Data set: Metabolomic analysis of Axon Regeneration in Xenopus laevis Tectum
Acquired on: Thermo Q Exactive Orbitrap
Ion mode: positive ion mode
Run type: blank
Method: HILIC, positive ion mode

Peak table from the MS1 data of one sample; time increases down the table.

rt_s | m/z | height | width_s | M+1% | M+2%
192 | 553.311 | 4.7e4 | 3 | - | -
192 | 752.512 | 4.6e4 | 4 | - | -
192 | 298.345 | 4.6e4 | 4 | - | -
192 | 272.293 | 4.6e4 | 4 | - | -
192 | 102.055 | 4.5e4 | 5 | - | -
192 | 631.297 | 4.5e4 | 3 | - | -
192 | 254.283 | 4.5e4 | 5 | - | -
196 | 79.990 | 1.5e5 | 3 | - | -
196 | 328.231 | 1.4e5 | 5 | - | -
196 | 372.258 | 1.3e5 | 4 | 17 | -
196 | 416.284 | 1.1e5 | 3 | - | -
196 | 522.317 | 5.9e4 | 6 | - | -
196 | 460.310 | 5.7e4 | 3 | - | -
196 | 481.260 | 5.5e4 | 27 | - | -
196 | 284.319 | 5.2e4 | 5 | - | -
196 | 560.413 | 4.7e4 | 4 | - | -
197 | 324.150 | 1.6e5 | 10 | - | -
198 | 146.117 | 3.2e5 | 4 | - | -
198 | 81.045 | 1.4e5 | 5 | - | -
198 | 95.060 | 1.3e5 | 4 | - | -
198 | 69.045 | 1.3e5 | 4 | - | -
198 | 258.278 | 8.1e4 | 9 | - | -
199 | 88.112 | 3.5e5 | 4 | - | -
199 | 97.076 | 2.4e5 | 4 | - | -
201 | 195.148 | 2.6e5 | 5 | 10 | -
201 | 118.086 | 2.3e5 | 5 | 5 | 6
201 | 217.104 | 2.3e5 | 5 | - | -
201 | 155.117 | 2.0e5 | 5 | - | -
201 | 285.289 | 2.0e5 | 10 | - | -
201 | 273.166 | 1.9e5 | 6 | 14 | -
201 | 208.117 | 1.7e5 | 5 | - | -
201 | 271.273 | 1.4e5 | 10 | 18 | -
201 | 314.304 | 1.4e5 | 10 | 18 | -
201 | 353.184 | 1.0e5 | 10 | 12 | -
201 | 144.982 | 9.3e4 | 4 | - | -
201 | 215.124 | 8.8e4 | 5 | - | -
201 | 132.101 | 7.4e4 | 5 | - | -
201 | 270.278 | 7.0e4 | 9 | - | -
201 | 251.184 | 6.4e4 | 9 | - | -
201 | 148.096 | 5.9e4 | 5 | - | -
201 | 195.122 | 5.6e4 | 10 | - | -
201 | 119.118 | 5.3e4 | 5 | - | -
201 | 255.155 | 5.3e4 | 5 | - | -
201 | 129.138 | 4.8e4 | 10 | - | -
202 | 97.076 | 3.1e5 | 3 | 5 | -
202 | 257.302 | 2.9e5 | 9 | - | -
202 | 282.314 | 2.7e5 | 4 | 19 | -
202 | 69.045 | 2.4e5 | 3 | - | -
202 | 95.060 | 2.4e5 | 2 | - | -
202 | 81.045 | 1.8e5 | 3 | - | -
202 | 123.079 | 1.4e5 | 3 | - | -
202 | 101.107 | 1.1e5 | 3 | - | -
202 | 79.990 | 1.1e5 | 3 | - | -
202 | 261.130 | 1.1e5 | 5 | 13 | -
202 | 203.175 | 1.0e5 | 4 | - | -
202 | 103.095 | 8.6e4 | 3 | - | -
202 | 318.278 | 7.8e4 | 6 | - | -
202 | 312.288 | 7.3e4 | 9 | 16 | -
202 | 116.107 | 7.2e4 | 4 | - | -
202 | 296.293 | 5.9e4 | 4 | - | -
202 | 102.055 | 4.9e4 | 4 | - | -
202 | 90.091 | 4.6e4 | 3 | - | -
203 | 87.100 | 1.7e5 | 2 | - | -
204 | 301.283 | 3.8e5 | 5 | - | -
204 | 299.304 | 1.4e5 | 10 | - | -
211 | 167.154 | 3.8e5 | 4 | 9 | -
211 | 130.159 | 3.7e5 | 4 | 8 | -
211 | 333.333 | 3.4e5 | 4 | - | -
211 | 282.314 | 3.2e5 | 4 | 18 | 12
211 | 118.122 | 2.9e5 | 4 | - | -
211 | 95.060 | 2.7e5 | 2 | - | -
211 | 195.148 | 2.6e5 | 4 | 11 | -
211 | 81.045 | 2.4e5 | 2 | - | -
211 | 273.166 | 2.3e5 | 4 | 11 | -
211 | 118.086 | 2.1e5 | 4 | - | -
211 | 155.117 | 2.0e5 | 4 | 8 | -
211 | 69.045 | 2.0e5 | 2 | - | -
211 | 101.107 | 2.0e5 | 2 | - | -
211 | 123.079 | 2.0e5 | 4 | - | -
211 | 153.138 | 1.8e5 | 4 | 10 | -
211 | 208.117 | 1.5e5 | 4 | 10 | -
211 | 127.123 | 1.4e5 | 4 | - | -
211 | 305.155 | 1.4e5 | 4 | - | -
211 | 240.179 | 1.4e5 | 4 | - | -
211 | 313.320 | 1.4e5 | 4 | - | -
211 | 261.130 | 1.3e5 | 4 | 12 | -
211 | 143.117 | 1.3e5 | 4 | - | -
211 | 284.205 | 1.2e5 | 6 | 12 | -
211 | 114.128 | 1.2e5 | 4 | - | -
211 | 346.309 | 1.2e5 | 4 | 21 | -
211 | 328.231 | 1.2e5 | 4 | - | -
211 | 378.196 | 1.2e5 | 6 | 25 | -
211 | 313.197 | 1.0e5 | 4 | 18 | -
211 | 203.174 | 9.8e4 | 4 | - | -
211 | 193.133 | 9.6e4 | 4 | - | -
211 | 337.145 | 9.0e4 | 5 | 17 | -
211 | 296.242 | 8.5e4 | 6 | 16 | -
211 | 132.101 | 7.8e4 | 4 | - | -
211 | 90.091 | 7.8e4 | 4 | - | -
211 | 296.293 | 7.6e4 | 4 | - | -
211 | 336.273 | 7.6e4 | 6 | - | -
211 | 318.278 | 7.6e4 | 4 | 19 | -
211 | 251.184 | 7.4e4 | 4 | - | -
211 | 183.161 | 7.4e4 | 4 | - | -
211 | 312.288 | 7.3e4 | 4 | 18 | -
211 | 116.107 | 7.2e4 | 4 | - | -
211 | 148.096 | 6.8e4 | 4 | - | -
211 | 372.257 | 6.6e4 | 4 | - | -
211 | 284.340 | 6.4e4 | 4 | 27 | -
211 | 270.278 | 6.3e4 | 4 | - | -
211 | 166.122 | 6.2e4 | 4 | - | -
211 | 126.127 | 6.2e4 | 4 | - | -
211 | 326.376 | 6.0e4 | 4 | - | -
211 | 144.138 | 6.0e4 | 4 | - | -
211 | 94.065 | 5.5e4 | 6 | - | -
211 | 255.155 | 5.4e4 | 4 | - | -
211 | 119.118 | 5.4e4 | 4 | - | -
211 | 493.311 | 5.4e4 | 4 | 33 | -
211 | 472.361 | 5.4e4 | 4 | 23 | -
211 | 99.055 | 5.2e4 | 6 | - | -
211 | 99.092 | 5.2e4 | 4 | - | -
211 | 115.123 | 4.9e4 | 4 | - | -
211 | 129.138 | 4.8e4 | 5 | - | -
211 | 210.159 | 4.8e4 | 4 | - | -
211 | 82.053 | 4.6e4 | 4 | - | -
211 | 316.319 | 4.6e4 | 5 | - | -
212 | 217.104 | 2.4e5 | 3 | - | -
212 | 215.124 | 9.0e4 | 3 | - | -
212 | 144.982 | 8.0e4 | 3 | - | -
212 | 284.336 | 6.9e4 | 8 | 25 | -
212 | 195.122 | 6.5e4 | 4 | - | -
218 | 69.045 | 7.9e4 | 7 | - | -
219 | 146.117 | 3.4e5 | 3 | 9 | -
219 | 167.154 | 2.7e5 | 3 | 12 | -
219 | 88.112 | 2.6e5 | 5 | - | -
219 | 222.169 | 7.6e4 | 6 | 10 | 22
219 | 101.107 | 7.4e4 | 9 | - | -
219 | 251.184 | 7.1e4 | 5 | - | -
219 | 250.200 | 6.3e4 | 6 | 13 | -
219 | 215.124 | 7.9e4 | 5 | - | -
219 | 328.231 | 6.8e4 | 6 | - | -
219 | 195.122 | 6.2e4 | 6 | - | -
219 | 183.161 | 5.3e4 | 6 | - | -
220 | 300.325 | 3.2e5 | 5 | 21 | -
220 | 282.314 | 3.0e5 | 4 | 19 | 20
220 | 158.153 | 2.3e5 | 6 | 11 | -
220 | 195.148 | 2.2e5 | 5 | 12 | -
220 | 155.117 | 2.1e5 | 6 | 8 | -
220 | 263.088 | 2.0e5 | 4 | 16 | -
220 | 360.361 | 1.9e5 | 6 | 26 | -
220 | 217.104 | 1.9e5 | 4 | - | -
220 | 273.166 | 1.9e5 | 5 | 13 | -
220 | 233.200 | 1.8e5 | 5 | 16 | -
220 | 118.086 | 1.7e5 | 5 | - | -
220 | 153.138 | 1.6e5 | 6 | 9 | 11
220 | 127.123 | 1.6e5 | 6 | 7 | -
220 | 143.117 | 1.4e5 | 6 | 8 | -
220 | 129.102 | 1.4e5 | 6 | - | -
220 | 305.155 | 1.2e5 | 5 | 12 | -
220 | 285.289 | 1.2e5 | 6 | 16 | -
220 | 208.117 | 1.2e5 | 6 | - | -
220 | 261.130 | 1.1e5 | 5 | - | -
220 | 228.268 | 1.0e5 | 5 | 18 | -
220 | 313.197 | 9.8e4 | 5 | - | -
220 | 193.133 | 9.7e4 | 6 | 11 | -
220 | 346.309 | 9.1e4 | 6 | 24 | -
220 | 313.320 | 9.0e4 | 6 | - | -
220 | 166.122 | 8.9e4 | 5 | 9 | -
220 | 74.096 | 8.7e4 | 5 | - | -
220 | 203.175 | 7.9e4 | 4 | - | -
220 | 144.982 | 7.8e4 | 4 | - | -
220 | 277.113 | 7.4e4 | 5 | 19 | -
220 | 337.145 | 6.6e4 | 6 | - | -
220 | 144.138 | 6.4e4 | 6 | - | -
220 | 296.293 | 6.4e4 | 4 | - | -
220 | 116.107 | 6.0e4 | 5 | - | -
220 | 270.278 | 6.0e4 | 4 | - | -
220 | 132.101 | 5.9e4 | 4 | - | -
220 | 312.288 | 5.9e4 | 4 | 22 | -
220 | 210.159 | 5.9e4 | 6 | - | -
220 | 318.278 | 5.6e4 | 5 | 24 | -
220 | 210.133 | 5.4e4 | 6 | - | -
220 | 255.155 | 5.3e4 | 6 | - | -
220 | 126.127 | 5.3e4 | 5 | - | -
220 | 196.144 | 4.5e4 | 4 | - | -
220 | 326.376 | 4.4e4 | 5 | 27 | -
220 | 242.283 | 4.4e4 | 4 | - | -
224 | 74.098 | 4.8e4 | 6 | - | -
225 | 146.117 | 2.2e5 | 3 | - | -
225 | 300.325 | 2.1e5 | 9 | 20 | -
225 | 167.154 | 2.0e5 | 4 | 11 | -
225 | 282.314 | 1.7e5 | 9 | 19 | -
225 | 273.166 | 1.3e5 | 9 | - | -
225 | 217.104 | 1.1e5 | 7 | - | -
225 | 285.289 | 8.6e4 | 9 | - | -
225 | 261.130 | 7.7e4 | 9 | 9 | -
225 | 280.095 | 7.2e4 | 8 | - | -
225 | 144.138 | 5.5e4 | 12 | - | -
225 | 116.107 | 4.8e4 | 9 | - | -
226 | 105.110 | 2.2e5 | 3 | - | -
226 | 69.045 | 8.2e4 | 4 | - | -
226 | 372.257 | 4.6e4 | 10 | - | -
226 | 99.092 | 4.6e4 | 4 | - | -
228 | 352.181 | 3.7e5 | 7 | 23 | -
228 | 158.153 | 2.8e5 | 9 | 8 | -
228 | 129.102 | 2.0e5 | 6 | 7 | -
228 | 155.117 | 1.7e5 | 9 | - | -
228 | 308.242 | 1.4e5 | 18 | 15 | -
228 | 324.149 | 1.2e5 | 7 | - | -
228 | 240.179 | 1.2e5 | 7 | - | -
228 | 208.117 | 1.1e5 | 6 | - | -
228 | 193.133 | 1.0e5 | 9 | - | -
228 | 250.200 | 9.3e4 | 3 | 8 | -
228 | 296.242 | 9.2e4 | 3 | 19 | -
228 | 222.169 | 9.1e4 | 3 | - | -
228 | 336.273 | 8.6e4 | 6 | 18 | -
228 | 166.122 | 7.4e4 | 9 | - | -
228 | 212.148 | 6.3e4 | 4 | - | -
228 | 183.161 | 6.3e4 | 9 | - | -
228 | 251.184 | 5.6e4 | 3 | - | -
228 | 343.294 | 4.7e4 | 3 | - | -
231 | 75.100 | 3.4e5 | 5 | - | -
231 | 87.092 | 3.4e5 | 3 | 4 | -
231 | 105.110 | 2.9e5 | 3 | - | -
231 | 102.128 | 2.6e5 | 7 | 6 | -
231 | 95.060 | 2.2e5 | 3 | 5 | -
231 | 81.045 | 1.4e5 | 7 | 4 | -
231 | 123.079 | 1.2e5 | 7 | 6 | -
231 | 99.092 | 9.7e4 | 4 | - | -
231 | 69.045 | 9.4e4 | 3 | - | -
231 | 79.990 | 8.6e4 | 3 | - | -
231 | 101.107 | 8.3e4 | 3 | - | -
231 | 203.174 | 6.3e4 | 11 | - | -
231 | 84.064 | 6.2e4 | 3 | - | -
231 | 90.091 | 4.6e4 | 7 | - | -
231 | 85.076 | 6.3e4 | 6 | - | -
231 | 104.109 | 4.8e4 | 4 | - | -
234 | 210.133 | 3.1e5 | 3 | - | -
234 | 119.126 | 2.3e5 | 9 | - | -
234 | 153.089 | 1.6e5 | 4 | - | -
234 | 182.128 | 7.5e4 | 9 | 8 | -
237 | 87.092 | 1.9e5 | 4 | - | -
237 | 99.092 | 5.5e4 | 3 | - | -
238 | 88.112 | 2.7e5 | 3 | - | -
238 | 105.042 | 2.4e5 | 3 | - | -
238 | 95.060 | 1.6e5 | 3 | - | -
238 | 105.110 | 1.2e5 | 3 | - | -
238 | 85.076 | 5.8e4 | 3 | - | -
240 | 298.309 | 3.1e5 | 6 | - | -
240 | 282.314 | 1.4e5 | 5 | 20 | -
240 | 146.117 | 1.2e5 | 5 | - | -
240 | 144.981 | 5.4e4 | 4 | - | -
241 | 168.125 | 1.8e5 | 6 | - | -
241 | 118.086 | 1.0e5 | 4 | - | -
241 | 160.132 | 9.3e4 | 15 | - | -
241 | 176.139 | 8.7e4 | 6 | - | -
241 | 254.159 | 7.9e4 | 15 | - | -
241 | 179.034 | 7.6e4 | 4 | - | -
245 | 117.113 | 2.5e5 | 6 | - | -
245 | 168.125 | 1.8e5 | 3 | - | -
249 | 337.145 | 3.9e5 | 6 | 21 | 2
249 | 97.076 | 3.5e5 | 4 | 4 | -
249 | 117.113 | 3.2e5 | 3 | 4 | -
249 | 168.125 | 3.2e5 | 4 | 7 | 32
249 | 88.076 | 2.3e5 | 4 | 5 | -
249 | 88.112 | 2.0e5 | 4 | 6 | -
249 | 212.151 | 1.6e5 | 6 | 8 | 35
249 | 176.139 | 1.2e5 | 4 | - | -
249 | 87.092 | 1.2e5 | 4 | - | -
249 | 95.060 | 9.7e4 | 4 | - | -
249 | 81.045 | 9.5e4 | 4 | - | -
249 | 282.314 | 7.9e4 | 4 | - | -
249 | 123.079 | 7.7e4 | 4 | - | -
249 | 146.117 | 7.0e4 | 4 | - | -
249 | 168.112 | 6.4e4 | 6 | - | -
249 | 99.092 | 6.3e4 | 4 | - | -
249 | 85.076 | 6.3e4 | 4 | - | -
249 | 131.081 | 6.1e4 | 6 | - | -
249 | 218.185 | 5.3e4 | 4 | - | -
250 | 105.042 | 2.4e5 | 4 | 3 | -
255 | 102.091 | 3.2e5 | 5 | - | -
255 | 88.076 | 2.6e5 | 5 | 4 | -
255 | 88.112 | 1.1e5 | 5 | - | -
255 | 105.110 | 6.3e4 | 5 | - | -
255 | 99.092 | 6.0e4 | 4 | - | -
255 | 85.076 | 4.7e4 | 5 | - | -
255 | 86.097 | 3.4e5 | 5 | - | -
256 | 232.114 | 2.9e5 | 5 | 8 | -
256 | 212.151 | 1.4e5 | 5 | - | -
256 | 282.314 | 6.6e4 | 5 | - | -
256 | 176.139 | 6.4e4 | 4 | - | -
256 | 146.117 | 5.3e4 | 5 | - | -
256 | 214.148 | 4.7e4 | 5 | - | -
260 | 125.107 | 2.7e5 | 16 | 8 | -
260 | 211.136 | 1.9e5 | 6 | 3 | -
260 | 279.092 | 1.4e5 | 16 | 17 | -
260 | 119.126 | 1.2e5 | 6 | - | -
260 | 131.081 | 1.1e5 | 8 | - | -
260 | 168.112 | 9.8e4 | 6 | 9 | -
260 | 278.066 | 6.1e4 | 6 | 40 | -
260 | 141.102 | 5.4e4 | 6 | - | -
260 | 222.169 | 4.4e4 | 10 | 14 | -
260 | 104.107 | 3.4e5 | 2 | - | -
260 | 256.299 | 2.7e5 | 8 | 17 | -
260 | 232.114 | 2.4e5 | 4 | 8 | -
260 | 304.298 | 2.2e5 | 8 | 22 | -
260 | 298.309 | 1.8e5 | 8 | 21 | -
260 | 157.096 | 1.2e5 | 6 | - | -
260 | 212.151 | 9.4e4 | 6 | - | -
260 | 300.325 | 8.5e4 | 8 | 17 | -
260 | 241.048 | 7.0e4 | 16 | 11 | -
260 | 318.291 | 6.6e4 | 6 | - | -
260 | 167.154 | 5.6e4 | 6 | - | -
260 | 154.093 | 5.4e4 | 6 | - | -
260 | 282.314 | 5.3e4 | 6 | 23 | 26
260 | 333.333 | 5.2e4 | 8 | - | -
260 | 160.132 | 5.0e4 | 6 | - | -
260 | 196.003 | 4.4e4 | 6 | - | -
261 | 100.112 | 3.9e5 | 13 | 5 | -
261 | 97.076 | 2.6e5 | 7 | - | -
261 | 95.060 | 1.2e5 | 12 | 5 | -
261 | 81.045 | 9.7e4 | 11 | - | -
261 | 87.092 | 8.7e4 | 12 | - | -
261 | 123.079 | 7.6e4 | 13 | - | -
261 | 90.092 | 5.0e4 | 8 | - | -
267 | 168.125 | 3.0e5 | 4 | - | -
270 | 97.076 | 3.3e5 | 6 | 5 | -
270 | 102.091 | 3.0e5 | 6 | 4 | -
270 | 86.097 | 3.0e5 | 6 | - | -
270 | 88.112 | 1.0e5 | 6 | - | -
270 | 95.060 | 1.0e5 | 6 | - | -
270 | 87.092 | 7.2e4 | 6 | - | -
270 | 102.055 | 5.6e4 | 6 | - | -
270 | 99.092 | 4.6e4 | 6 | - | -
271 | 83.061 | 2.9e5 | 15 | - | -
271 | 88.076 | 1.6e5 | 6 | 5 | -
271 | 81.045 | 7.4e4 | 7 | - | -
272 | 139.122 | 1.5e5 | 23 | - | -
272 | 352.181 | 1.5e5 | 16 | 24 | -
272 | 240.179 | 8.0e4 | 4 | - | -
272 | 130.159 | 7.6e4 | 16 | - | -
272 | 296.242 | 5.8e4 | 7 | 16 | -
272 | 193.133 | 5.4e4 | 7 | - | -
272 | 336.273 | 5.0e4 | 16 | 16 | -
272 | 114.128 | 4.8e4 | 8 | - | -
272 | 300.200 | 4.7e4 | 16 | - | -
274 | 105.042 | 3.2e5 | 16 | - | -
274 | 81.045 | 4.7e4 | 4 | - | -
275 | 168.125 | 3.7e5 | 3 | 7 | -
275 | 134.117 | 2.3e5 | 4 | 7 | -
275 | 102.128 | 1.5e5 | 25 | - | -
275 | 183.161 | 1.3e5 | 4 | - | -
275 | 157.096 | 1.1e5 | 5 | - | -
275 | 85.076 | 6.7e4 | 4 | - | -
275 | 90.092 | 4.9e4 | 4 | - | -
275 | 185.158 | 4.6e4 | 4 | - | -
277 | 79.990 | 5.5e4 | 14 | - | -
283 | 168.125 | 2.0e5 | 4 | - | -
283 | 170.122 | 6.6e4 | 9 | - | -
283 | 90.092 | 4.5e4 | 9 | - | -
284 | 153.089 | 2.9e5 | 9 | - | -
284 | 97.076 | 1.8e5 | 9 | 5 | -
284 | 102.091 | 1.4e5 | 8 | - | -
284 | 86.097 | 1.2e5 | 5 | - | -
284 | 155.087 | 9.2e4 | 9 | - | -
284 | 85.076 | 5.9e4 | 9 | - | -
285 | 111.092 | 3.1e5 | 3 | - | -
287 | 168.125 | 1.5e5 | 6 | - | -
289 | 118.122 | 3.7e5 | 5 | - | -
289 | 106.086 | 2.2e5 | 8 | 4 | -
289 | 183.161 | 1.1e5 | 9 | 7 | -
289 | 352.181 | 8.2e4 | 9 | 24 | -
289 | 301.284 | 7.5e4 | 9 | 20 | -
289 | 168.112 | 6.2e4 | 6 | 10 | -
289 | 88.112 | 5.2e4 | 8 | - | -
289 | 329.315 | 4.9e4 | 9 | 18 | -
289 | 318.291 | 4.4e4 | 9 | 21 | 30
290 | 273.166 | 2.1e5 | 6 | - | -
290 | 232.115 | 2.1e5 | 5 | - | -
290 | 134.117 | 2.0e5 | 9 | 6 | -
290 | 196.205 | 1.8e5 | 10 | 14 | -
290 | 256.299 | 1.5e5 | 9 | 20 | 2
290 | 125.107 | 1.4e5 | 3 | - | -
290 | 304.298 | 1.2e5 | 9 | 22 | -
290 | 217.104 | 1.2e5 | 6 | - | -
290 | 332.329 | 1.1e5 | 9 | - | -
290 | 139.122 | 9.9e4 | 10 | - | -
290 | 298.309 | 9.4e4 | 9 | 19 | -
290 | 182.190 | 9.4e4 | 10 | 12 | -
290 | 157.097 | 7.7e4 | 9 | - | -
290 | 240.179 | 6.9e4 | 6 | 10 | -
290 | 255.155 | 6.4e4 | 4 | - | -
290 | 296.242 | 4.4e4 | 9 | 14 | -
295 | 102.091 | 2.5e5 | 3 | 5 | -
295 | 86.097 | 1.9e5 | 3 | - | -
295 | 79.990 | 1.2e5 | 7 | - | -
295 | 88.112 | 6.4e4 | 3 | - | -
295 | 318.291 | 4.6e4 | 8 | 24 | 37
296 | 273.166 | 3.5e5 | 4 | 12 | 1
296 | 217.104 | 2.5e5 | 4 | 9 | 1
